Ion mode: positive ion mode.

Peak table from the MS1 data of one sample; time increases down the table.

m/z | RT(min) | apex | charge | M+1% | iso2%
313.912 | 13.55 | 1.0e1 | - | - | -
256.899 | 13.57 | 1.1e1 | - | - | -
790.575 | 13.59 | 1.9e1 | - | - | -
161.971 | 13.59 | 8.3e0 | - | - | -
283.259 | 13.60 | 1.5e1 | - | - | -
527.427 | 13.60 | 8.1e0 | - | - | -
338.344 | 13.60 | 8.1e0 | - | - | -
293.882 | 13.62 | 1.5e1 | - | - | -
149.928 | 13.62 | 1.3e1 | - | - | -
111.966 | 13.62 | 1.0e1 | - | - | -
109.515 | 13.62 | 8.1e0 | - | - | -
241.882 | 13.64 | 3.4e1 | - | - | -
149.022 | 13.64 | 1.3e1 | - | - | -
156.992 | 13.64 | 1.0e1 | - | - | -
550.438 | 13.64 | 5.1e0 | - | - | -
187.921 | 13.65 | 1.4e1 | - | - | -
185.920 | 13.65 | 1.2e1 | - | - | -
660.504 | 13.65 | 5.1e0 | - | - | -
282.273 | 13.67 | 2.4e1 | - | - | -
703.533 | 13.67 | 1.9e1 | - | - | -
340.352 | 13.69 | 2.6e1 | - | - | -
108.903 | 13.69 | 8.8e0 | - | - | -
584.469 | 13.69 | 7.1e0 | - | - | -
790.585 | 13.71 | 2.7e1 | - | - | -
135.970 | 13.71 | 2.1e1 | - | - | -
103.958 | 13.72 | 1.3e1 | - | - | -
146.956 | 13.72 | 8.1e0 | - | - | -
119.960 | 13.72 | 8.1e0 | - | - | -
760.569 | 13.72 | 8.1e0 | - | - | -
878.630 | 13.72 | 7.1e0 | - | - | -
245.879 | 13.74 | 3.4e1 | - | - | -
153.123 | 13.74 | 1.4e1 | - | - | -
244.888 | 13.74 | 1.4e1 | - | - | -
597.458 | 13.74 | 6.3e0 | - | - | -
187.926 | 13.76 | 1.8e1 | - | - | -
109.512 | 13.76 | 7.1e0 | - | - | -
556.440 | 13.77 | 1.7e1 | - | - | -
149.928 | 13.79 | 2.5e1 | - | - | -
100.955 | 13.79 | 2.3e1 | - | - | -
512.414 | 13.79 | 1.9e1 | - | - | -
791.571 | 13.79 | 1.7e1 | - | - | -
760.580 | 13.79 | 1.4e1 | - | - | -
584.460 | 13.79 | 9.1e0 | - | - | -
790.588 | 13.81 | 3.4e1 | - | - | -
250.864 | 13.82 | 2.4e1 | - | - | -
114.962 | 13.84 | 1.4e1 | - | - | -
154.969 | 13.84 | 1.2e1 | - | - | -
142.988 | 13.86 | 2.9e1 | - | - | -
293.874 | 13.86 | 1.5e1 | - | - | -
106.905 | 13.86 | 1.0e1 | - | - | -
108.908 | 13.86 | 8.1e0 | - | - | -
556.450 | 13.86 | 8.1e0 | - | - | -
482.403 | 13.88 | 2.9e1 | - | - | -
392.278 | 13.88 | 7.1e0 | - | - | -
438.373 | 13.89 | 2.2e1 | - | - | -
716.527 | 13.89 | 2.0e1 | - | - | -
730.561 | 13.89 | 1.6e1 | - | - | -
704.538 | 13.89 | 1.5e1 | - | - | -
128.031 | 13.89 | 1.3e1 | - | - | -
135.927 | 13.91 | 5.1e0 | - | - | -
137.968 | 13.93 | 1.4e1 | - | - | -
100.425 | 13.93 | 1.1e1 | - | - | -
703.536 | 13.94 | 2.8e1 | - | - | -
641.479 | 13.94 | 1.9e1 | - | - | -
297.080 | 13.94 | 1.3e1 | - | - | -
628.491 | 13.94 | 1.2e1 | - | - | -
283.262 | 13.94 | 1.2e1 | - | - | -
597.449 | 13.96 | 1.5e1 | - | - | -
313.904 | 13.96 | 1.4e1 | - | - | -
147.954 | 13.96 | 9.8e0 | - | - | -
643.519 | 13.96 | 7.1e0 | - | - | -
224.982 | 13.96 | 6.1e0 | - | - | -
391.279 | 13.98 | 2.4e1 | - | - | -
102.007 | 13.99 | 7.1e0 | - | - | -
553.419 | 14.01 | 1.8e1 | - | - | -
179.071 | 14.01 | 8.1e0 | - | - | -
293.889 | 14.03 | 1.3e1 | - | - | -
628.504 | 14.03 | 1.2e1 | - | - | -
153.130 | 14.03 | 1.0e1 | - | - | -
281.055 | 14.03 | 9.1e0 | - | - | -
224.982 | 14.03 | 6.1e0 | - | - | -
223.987 | 14.05 | 2.8e1 | - | - | -
438.379 | 14.05 | 2.2e1 | - | - | -
540.437 | 14.05 | 1.9e1 | - | - | -
509.397 | 14.05 | 1.8e1 | - | - | -
834.597 | 14.05 | 1.8e1 | - | - | -
760.566 | 14.05 | 1.4e1 | - | - | -
158.961 | 14.05 | 1.4e1 | - | - | -
584.471 | 14.06 | 1.6e1 | - | - | -
113.015 | 14.06 | 1.2e1 | - | - | -
715.187 | 14.06 | 1.2e1 | - | - | -
338.346 | 14.06 | 1.0e1 | - | - | -
729.530 | 14.06 | 9.5e0 | - | - | -
147.933 | 14.08 | 2.6e1 | - | - | -
553.427 | 14.08 | 1.3e1 | - | - | -
102.506 | 14.10 | 1.4e1 | - | - | -
466.405 | 14.10 | 1.2e1 | - | - | -
468.381 | 14.10 | 1.1e1 | - | - | -
102.088 | 14.11 | 2.0e1 | - | - | -
510.427 | 14.11 | 1.8e1 | - | - | -
452.396 | 14.11 | 1.7e1 | - | - | -
445.115 | 14.11 | 1.3e1 | - | - | -
686.511 | 14.11 | 1.2e1 | - | - | -
141.986 | 14.13 | 2.5e1 | - | - | -
244.886 | 14.13 | 1.6e1 | - | - | -
241.886 | 14.15 | 2.3e1 | - | - | -
716.559 | 14.15 | 1.8e1 | - | - | -
443.331 | 14.15 | 1.4e1 | - | - | -
352.316 | 14.15 | 1.3e1 | - | - | -
100.301 | 14.15 | 9.4e0 | - | - | -
103.957 | 14.16 | 1.5e1 | - | - | -
642.507 | 14.18 | 1.4e1 | - | - | -
112.965 | 14.18 | 7.1e0 | - | - | -
716.208 | 14.18 | 7.1e0 | - | - | -
364.341 | 14.20 | 1.0e1 | - | - | -
252.861 | 14.20 | 9.1e0 | - | - | -
199.174 | 14.20 | 5.1e0 | - | - | -
672.516 | 14.22 | 2.2e1 | - | - | -
114.957 | 14.22 | 1.6e1 | - | - | -
422.384 | 14.22 | 1.4e1 | - | - | -
133.929 | 14.22 | 9.1e0 | - | - | -
659.507 | 14.23 | 3.4e1 | - | - | -
293.880 | 14.23 | 1.3e1 | - | - | -
599.476 | 14.23 | 6.1e0 | - | - | -
615.484 | 14.25 | 3.0e1 | - | - | -
149.932 | 14.27 | 2.0e1 | - | - | -
106.907 | 14.27 | 1.4e1 | - | - | -
172.991 | 14.27 | 8.1e0 | - | - | -
154.965 | 14.27 | 4.8e0 | - | - | -
250.861 | 14.28 | 1.8e1 | - | - | -
380.326 | 14.28 | 9.1e0 | - | - | -
100.424 | 14.28 | 7.1e0 | - | - | -
571.460 | 14.30 | 2.9e1 | - | - | -
597.450 | 14.30 | 1.7e1 | - | - | -
267.262 | 14.30 | 1.1e1 | - | - | -
333.297 | 14.30 | 5.1e0 | - | - | -
149.025 | 14.32 | 1.7e1 | - | - | -
540.435 | 14.32 | 1.7e1 | - | - | -
391.284 | 14.32 | 1.6e1 | - | - | -
281.047 | 14.32 | 1.1e1 | - | - | -
137.967 | 14.32 | 1.0e1 | - | - | -
186.979 | 14.33 | 3.1e1 | - | - | -
153.127 | 14.33 | 1.4e1 | - | - | -
102.128 | 14.33 | 8.1e0 | - | - | -
510.419 | 14.35 | 1.8e1 | - | - | -
284.909 | 14.37 | 1.8e1 | - | - | -
181.927 | 14.37 | 6.2e0 | - | - | -
452.389 | 14.39 | 2.5e1 | - | - | -
111.519 | 14.39 | 2.2e1 | - | - | -
108.513 | 14.39 | 1.3e1 | - | - | -
171.148 | 14.39 | 7.0e0 | - | - | -
496.418 | 14.40 | 2.7e1 | 1 | 22 | -
149.935 | 14.40 | 2.0e1 | - | - | -
746.546 | 14.40 | 1.8e1 | - | - | -
114.957 | 14.42 | 1.3e1 | - | - | -
109.511 | 14.42 | 6.2e0 | - | - | -
438.370 | 14.44 | 2.4e1 | - | - | -
186.976 | 14.44 | 2.3e1 | - | - | -
466.401 | 14.44 | 1.5e1 | - | - | -
141.984 | 14.44 | 1.5e1 | - | - | -
747.563 | 14.44 | 1.3e1 | - | - | -
642.493 | 14.44 | 1.0e1 | - | - | -
584.474 | 14.44 | 9.5e0 | - | - | -
378.346 | 14.44 | 8.1e0 | - | - | -
436.314 | 14.44 | 4.1e0 | - | - | -
282.273 | 14.45 | 1.0e1 | - | - | -
100.111 | 14.45 | 5.1e0 | - | - | -
112.516 | 14.47 | 1.3e1 | - | - | -
716.552 | 14.47 | 1.0e1 | - | - | -
406.297 | 14.49 | 1.1e1 | - | - | -
927.239 | 14.49 | 1.1e1 | - | - | -
133.930 | 14.49 | 9.1e0 | - | - | -
458.410 | 14.49 | 6.1e0 | - | - | -
133.972 | 14.51 | 2.7e1 | - | - | -
170.095 | 14.51 | 8.1e0 | - | - | -
246.875 | 14.52 | 9.1e0 | - | - | -
412.191 | 14.52 | 7.1e0 | - | - | -
187.922 | 14.54 | 1.4e1 | - | - | -
183.960 | 14.54 | 1.3e1 | - | - | -
326.154 | 14.54 | 1.0e1 | - | - | -
282.214 | 14.54 | 8.6e0 | - | - | -
339.334 | 14.54 | 6.1e0 | - | - | -
100.208 | 14.54 | 5.1e0 | - | - | -
465.373 | 14.56 | 1.1e1 | - | - | -
100.857 | 14.56 | 6.1e0 | - | - | -
245.880 | 14.57 | 3.0e1 | - | - | -
146.954 | 14.57 | 8.7e0 | - | - | -
128.031 | 14.59 | 1.1e1 | - | - | -
185.923 | 14.61 | 1.1e1 | - | - | -
102.509 | 14.61 | 9.1e0 | - | - | -
468.390 | 14.61 | 8.1e0 | - | - | -
472.431 | 14.62 | 1.7e1 | - | - | -
553.430 | 14.62 | 8.1e0 | - | - | -
428.376 | 14.64 | 2.5e1 | - | - | -
297.078 | 14.64 | 1.3e1 | - | - | -
341.883 | 14.64 | 4.1e0 | - | - | -
380.330 | 14.66 | 7.1e0 | - | - | -
111.518 | 14.68 | 2.5e1 | - | - | -
658.510 | 14.69 | 2.8e1 | - | - | -
241.883 | 14.69 | 1.8e1 | - | - | -
528.414 | 14.69 | 1.4e1 | - | - | -
672.509 | 14.69 | 1.0e1 | - | - | -
614.479 | 14.71 | 3.3e1 | - | - | -
149.932 | 14.73 | 2.7e1 | - | - | -
147.936 | 14.73 | 2.5e1 | - | - | -
408.361 | 14.73 | 1.1e1 | - | - | -
184.925 | 14.73 | 8.4e0 | - | - | -
114.957 | 14.73 | 8.1e0 | - | - | -
297.079 | 14.76 | 1.0e1 | - | - | -
103.959 | 14.76 | 9.1e0 | - | - | -
106.909 | 14.76 | 9.1e0 | - | - | -
352.310 | 14.78 | 8.1e0 | - | - | -
439.373 | 14.78 | 7.1e0 | - | - | -
241.880 | 14.79 | 2.2e1 | - | - | -
135.928 | 14.79 | 7.1e0 | - | - | -
186.972 | 14.81 | 2.4e1 | - | - | -
702.539 | 14.81 | 1.9e1 | - | - | -
410.348 | 14.81 | 1.1e1 | - | - | -
338.341 | 14.83 | 1.8e1 | - | - | -
149.023 | 14.83 | 1.1e1 | - | - | -
133.930 | 14.83 | 9.1e0 | - | - | -
113.014 | 14.85 | 2.5e1 | - | - | -
147.932 | 14.85 | 2.4e1 | - | - | -
112.514 | 14.85 | 2.0e1 | - | - | -
315.246 | 14.85 | 1.5e1 | - | - | -
108.906 | 14.85 | 1.4e1 | - | - | -
584.465 | 14.85 | 1.2e1 | - | - | -
335.273 | 14.85 | 7.2e0 | - | - | -
628.498 | 14.88 | 1.2e1 | - | - | -
393.801 | 14.88 | 9.0e0 | - | - | -
377.317 | 14.88 | 8.1e0 | - | - | -
183.959 | 14.90 | 1.5e1 | - | - | -
615.467 | 14.91 | 1.1e1 | - | - | -
171.147 | 14.91 | 1.1e1 | - | - | -
170.097 | 14.95 | 1.6e1 | - | - | -
715.200 | 14.95 | 1.2e1 | - | - | -
187.927 | 14.95 | 9.1e0 | - | - | -
181.927 | 14.95 | 7.2e0 | - | - | -
526.429 | 14.96 | 3.0e1 | 1 | 40 | -
614.471 | 14.98 | 2.7e1 | - | - | -
702.527 | 14.98 | 2.6e1 | - | - | -
284.906 | 14.98 | 2.3e1 | - | - | -
483.395 | 14.98 | 1.0e1 | - | - | -
443.337 | 14.98 | 8.5e0 | - | - | -
100.884 | 14.98 | 8.1e0 | - | - | -
534.435 | 14.98 | 5.6e0 | - | - | -
338.340 | 15.00 | 2.3e1 | - | - | -
256.268 | 15.00 | 1.5e1 | - | - | -
672.522 | 15.00 | 1.2e1 | - | - | -
144.984 | 15.02 | 1.6e1 | - | - | -
112.516 | 15.02 | 1.2e1 | - | - | -
124.962 | 15.02 | 8.1e0 | - | - | -
600.457 | 15.02 | 6.6e0 | - | - | -
788.586 | 15.02 | 4.1e0 | - | - | -
244.887 | 15.03 | 1.6e1 | - | - | -
102.127 | 15.03 | 1.5e1 | - | - | -
108.903 | 15.03 | 1.4e1 | - | - | -
427.376 | 15.05 | 3.0e1 | - | - | -
102.089 | 15.05 | 2.2e1 | - | - | -
286.898 | 15.05 | 1.7e1 | - | - | -
100.079 | 15.05 | 8.4e0 | - | - | -
454.369 | 15.07 | 1.1e1 | - | - | -
540.435 | 15.07 | 1.0e1 | - | - | -
267.264 | 15.07 | 1.0e1 | - | - | -
512.408 | 15.07 | 9.1e0 | - | - | -
241.882 | 15.08 | 2.7e1 | - | - | -
747.545 | 15.08 | 6.1e0 | - | - | -
135.971 | 15.10 | 2.8e1 | - | - | -
746.573 | 15.10 | 1.3e1 | - | - | -
315.811 | 15.10 | 5.1e0 | - | - | -
702.540 | 15.12 | 2.6e1 | - | - | -
281.053 | 15.12 | 9.1e0 | - | - | -
281.242 | 15.12 | 8.1e0 | - | - | -
391.280 | 15.13 | 2.6e1 | - | - | -
100.960 | 15.15 | 2.9e1 | - | - | -
482.397 | 15.15 | 2.8e1 | - | - | -
106.906 | 15.15 | 1.9e1 | - | - | -
256.260 | 15.15 | 1.4e1 | - | - | -
136.019 | 15.15 | 1.3e1 | - | - | -
215.892 | 15.15 | 7.1e0 | - | - | -
103.959 | 15.17 | 1.8e1 | - | - | -
336.314 | 15.17 | 1.4e1 | - | - | -
106.910 | 15.17 | 1.3e1 | - | - | -
128.032 | 15.17 | 8.1e0 | - | - | -
244.878 | 15.19 | 1.8e1 | - | - | -
659.514 | 15.19 | 1.3e1 | - | - | -
118.962 | 15.19 | 1.2e1 | - | - | -
102.010 | 15.19 | 1.1e1 | - | - | -
615.486 | 15.20 | 1.8e1 | - | - | -
527.434 | 15.20 | 1.5e1 | - | - | -
380.332 | 15.20 | 1.4e1 | - | - | -
396.329 | 15.20 | 8.1e0 | - | - | -
297.076 | 15.24 | 1.3e1 | - | - | -
536.155 | 15.24 | 1.2e1 | - | - | -
383.206 | 15.24 | 8.3e0 | - | - | -
526.431 | 15.25 | 3.3e1 | - | - | -
715.202 | 15.25 | 2.1e1 | - | - | -
313.904 | 15.25 | 1.5e1 | - | - | -
171.145 | 15.25 | 1.4e1 | - | - | -
185.928 | 15.25 | 8.1e0 | - | - | -
100.956 | 15.27 | 2.9e1 | - | - | -
156.987 | 15.27 | 1.9e1 | - | - | -
142.992 | 15.27 | 1.9e1 | - | - | -
112.518 | 15.27 | 1.3e1 | - | - | -
109.513 | 15.27 | 1.0e1 | - | - | -
100.923 | 15.27 | 9.1e0 | - | - | -
284.910 | 15.29 | 2.8e1 | - | - | -
702.523 | 15.29 | 2.2e1 | - | - | -
452.381 | 15.29 | 1.0e1 | - | - | -
102.050 | 15.29 | 5.1e0 | - | - | -
102.091 | 15.30 | 2.5e1 | - | - | -
291.248 | 15.30 | 9.1e0 | - | - | -
818.539 | 15.30 | 5.1e0 | - | - | -
102.507 | 15.32 | 1.8e1 | - | - | -
108.515 | 15.32 | 1.5e1 | - | - | -
137.964 | 15.32 | 1.2e1 | - | - | -
106.517 | 15.32 | 9.1e0 | - | - | -
554.162 | 15.34 | 2.2e1 | - | - | -
484.380 | 15.34 | 1.6e1 | - | - | -
571.462 | 15.34 | 1.5e1 | - | - | -
188.964 | 15.34 | 1.3e1 | - | - | -
247.872 | 15.34 | 8.1e0 | - | - | -
158.962 | 15.34 | 7.9e0 | - | - | -
315.807 | 15.34 | 7.1e0 | - | - | -
270.277 | 15.36 | 1.8e1 | - | - | -
304.890 | 15.36 | 1.0e1 | - | - | -
658.511 | 15.37 | 3.0e1 | - | - | -
702.537 | 15.37 | 2.4e1 | - | - | -
106.909 | 15.37 | 1.9e1 | - | - | -
102.005 | 15.37 | 8.1e0 | - | - | -
354.291 | 15.37 | 4.1e0 | - | - | -
100.956 | 15.39 | 2.4e1 | - | - | -
149.025 | 15.39 | 2.3e1 | - | - | -
114.963 | 15.39 | 1.1e1 | - | - | -
158.962 | 15.39 | 7.9e0 | - | - | -
450.726 | 15.39 | 7.1e0 | - | - | -
142.096 | 15.39 | 7.1e0 | - | - | -
716.203 | 15.41 | 1.9e1 | - | - | -
300.900 | 15.41 | 8.7e0 | - | - | -
715.187 | 15.42 | 2.7e1 | - | - | -
440.350 | 15.42 | 2.2e1 | - | - | -
153.129 | 15.42 | 1.5e1 | - | - | -
236.163 | 15.42 | 1.3e1 | - | - | -
105.955 | 15.42 | 9.1e0 | - | - | -
156.987 | 15.44 | 1.9e1 | - | - | -
496.413 | 15.44 | 1.6e1 | - | - | -
112.515 | 15.44 | 1.3e1 | - | - | -
540.433 | 15.44 | 1.3e1 | - | - | -
341.896 | 15.44 | 1.0e1 | - | - | -
927.235 | 15.46 | 3.1e1 | - | - | -
172.984 | 15.46 | 2.0e1 | - | - | -
124.964 | 15.46 | 1.2e1 | - | - | -
791.225 | 15.46 | 1.1e1 | - | - | -
612.171 | 15.46 | 5.1e0 | - | - | -
282.275 | 15.47 | 3.1e1 | - | - | -
112.964 | 15.47 | 1.4e1 | - | - | -
102.072 | 15.47 | 1.1e1 | - | - | -
100.340 | 15.47 | 6.1e0 | - | - | -
614.481 | 15.49 | 3.4e1 | - | - | -
141.959 | 15.49 | 3.1e1 | - | - | -
139.985 | 15.49 | 2.9e1 | - | - | -
396.326 | 15.49 | 1.3e1 | - | - | -
135.971 | 15.51 | 2.3e1 | - | - | -
339.338 | 15.51 | 1.3e1 | - | - | -
452.380 | 15.51 | 1.2e1 | - | - | -
538.154 | 15.51 | 1.2e1 | - | - | -
228.192 | 15.53 | 2.0e1 | - | - | -
302.893 | 15.53 | 1.1e1 | - | - | -
453.781 | 15.53 | 7.1e0 | - | - | -
101.966 | 15.54 | 2.6e1 | - | - | -
105.955 | 15.54 | 9.1e0 | - | - | -
111.518 | 15.56 | 2.2e1 | - | - | -
223.991 | 15.56 | 2.0e1 | - | - | -
113.014 | 15.56 | 1.2e1 | - | - | -
424.362 | 15.56 | 1.1e1 | - | - | -
482.391 | 15.58 | 2.8e1 | 1 | 46 | -
536.161 | 15.59 | 2.7e1 | - | - | -
927.240 | 15.59 | 2.1e1 | - | - | -
170.095 | 15.61 | 2.8e1 | - | - | -
228.199 | 15.61 | 2.2e1 | - | - | -
284.907 | 15.61 | 2.1e1 | - | - | -
746.572 | 15.61 | 1.3e1 | - | - | -
282.217 | 15.61 | 1.1e1 | - | - | -
512.403 | 15.61 | 9.1e0 | - | - | -
241.888 | 15.63 | 1.5e1 | - | - | -
102.128 | 15.63 | 1.3e1 | - | - | -
352.318 | 15.63 | 1.2e1 | - | - | -
285.906 | 15.63 | 8.1e0 | - | - | -
639.164 | 15.63 | 6.1e0 | - | - | -
153.126 | 15.64 | 1.2e1 | - | - | -
335.273 | 15.66 | 1.2e1 | - | - | -
540.439 | 15.66 | 1.1e1 | - | - | -
270.273 | 15.66 | 1.1e1 | - | - | -
406.327 | 15.68 | 3.1e1 | - | - | -
427.373 | 15.70 | 2.1e1 | - | - | -
429.394 | 15.70 | 1.9e1 | - | - | -
270.279 | 15.70 | 1.4e1 | - | - | -
179.064 | 15.70 | 5.1e0 | - | - | -
133.977 | 15.71 | 3.0e1 | - | - | -
172.987 | 15.71 | 1.6e1 | - | - | -
